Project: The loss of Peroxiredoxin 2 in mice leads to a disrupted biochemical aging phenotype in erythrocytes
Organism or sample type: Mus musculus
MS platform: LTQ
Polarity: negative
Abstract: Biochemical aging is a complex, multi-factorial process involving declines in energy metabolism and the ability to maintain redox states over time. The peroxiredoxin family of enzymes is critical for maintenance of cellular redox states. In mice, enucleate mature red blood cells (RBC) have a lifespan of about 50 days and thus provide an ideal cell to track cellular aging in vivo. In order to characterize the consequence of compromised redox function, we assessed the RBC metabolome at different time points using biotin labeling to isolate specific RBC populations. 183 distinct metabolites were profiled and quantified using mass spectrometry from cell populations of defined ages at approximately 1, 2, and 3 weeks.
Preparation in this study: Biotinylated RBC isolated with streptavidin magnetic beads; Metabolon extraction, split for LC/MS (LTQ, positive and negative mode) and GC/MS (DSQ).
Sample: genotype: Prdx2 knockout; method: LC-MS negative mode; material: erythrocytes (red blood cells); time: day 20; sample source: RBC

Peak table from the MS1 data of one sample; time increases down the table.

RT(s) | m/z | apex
204 | 430.0 | 2.5e3
204 | 160.2 | 1.5e3
204 | 406.7 | 1.4e3
204 | 491.5 | 1.1e3
204 | 449.1 | 1.1e3
204 | 400.4 | 1.0e3
204 | 244.0 | 1.5e3
204 | 291.2 | 1.2e3
204 | 264.2 | 1.1e3
205 | 208.1 | 4.5e3
205 | 313.1 | 3.9e3
205 | 315.3 | 1.1e3
205 | 259.0 | 1.0e3
205 | 296.2 | 1.0e3
205 | 418.5 | 2.1e3
205 | 518.2 | 1.9e3
205 | 356.2 | 1.2e3
205 | 600.3 | 1.1e3
205 | 399.0 | 1.1e3
206 | 460.1 | 2.8e3
206 | 456.3 | 1.5e3
206 | 434.5 | 1.4e3
206 | 519.4 | 1.2e3
206 | 395.9 | 1.1e3
206 | 344.7 | 9.9e2
206 | 505.9 | 1.2e3
206 | 343.6 | 1.2e3
206 | 351.6 | 1.1e3
206 | 537.8 | 1.1e3
206 | 545.2 | 1.0e3
207 | 111.3 | 4.1e3
207 | 194.2 | 1.8e3
207 | 490.2 | 1.0e3
207 | 325.0 | 9.9e2
207 | 432.1 | 9.5e3
207 | 228.2 | 2.6e3
207 | 454.2 | 1.6e3
207 | 240.2 | 1.5e3
207 | 338.3 | 1.5e3
207 | 417.6 | 1.4e3
207 | 478.8 | 1.3e3
207 | 263.0 | 1.2e3
207 | 390.0 | 1.3e3
208 | 363.6 | 9.9e2
208 | 328.9 | 2.0e3
208 | 407.7 | 9.5e2
208 | 288.9 | 9.5e2
208 | 401.0 | 9.5e2
209 | 154.2 | 2.0e3
209 | 556.0 | 1.2e3
209 | 572.5 | 1.0e3
209 | 286.9 | 9.7e2
209 | 333.7 | 1.9e3
209 | 247.0 | 1.5e3
210 | 440.5 | 2.0e3
210 | 149.1 | 1.0e4
210 | 266.6 | 1.8e3
210 | 540.3 | 9.5e2
210 | 387.1 | 9.3e2
211 | 448.6 | 1.1e3
211 | 558.6 | 9.2e2
211 | 272.9 | 2.1e3
211 | 464.0 | 1.3e3
212 | 144.3 | 9.1e3
212 | 170.2 | 1.8e3
212 | 492.1 | 1.3e3
212 | 294.4 | 1.2e3
212 | 444.6 | 1.1e3
212 | 417.1 | 9.7e2
212 | 313.2 | 3.5e3
212 | 333.5 | 1.5e3
212 | 174.2 | 1.4e3
212 | 521.9 | 1.2e3
212 | 441.7 | 1.0e3
212 | 431.0 | 9.3e2
213 | 313.4 | 2.4e3
213 | 286.5 | 2.1e3
213 | 412.6 | 1.1e3
213 | 515.8 | 1.0e3
213 | 111.1 | 2.4e3
213 | 160.4 | 2.1e3
213 | 327.9 | 1.3e3
213 | 473.6 | 1.1e3
213 | 382.4 | 9.4e2
214 | 441.3 | 3.6e3
214 | 202.3 | 2.8e3
214 | 456.2 | 2.0e3
214 | 518.3 | 1.8e3
214 | 476.7 | 1.1e3
214 | 264.3 | 1.4e3
214 | 445.6 | 1.0e3
214 | 376.1 | 1.0e3
214 | 421.6 | 9.5e2
215 | 343.6 | 1.3e3
215 | 365.1 | 1.2e3
215 | 375.0 | 1.0e3
215 | 426.1 | 1.0e3
215 | 501.6 | 1.2e3
215 | 398.8 | 9.5e2
216 | 221.1 | 3.7e3
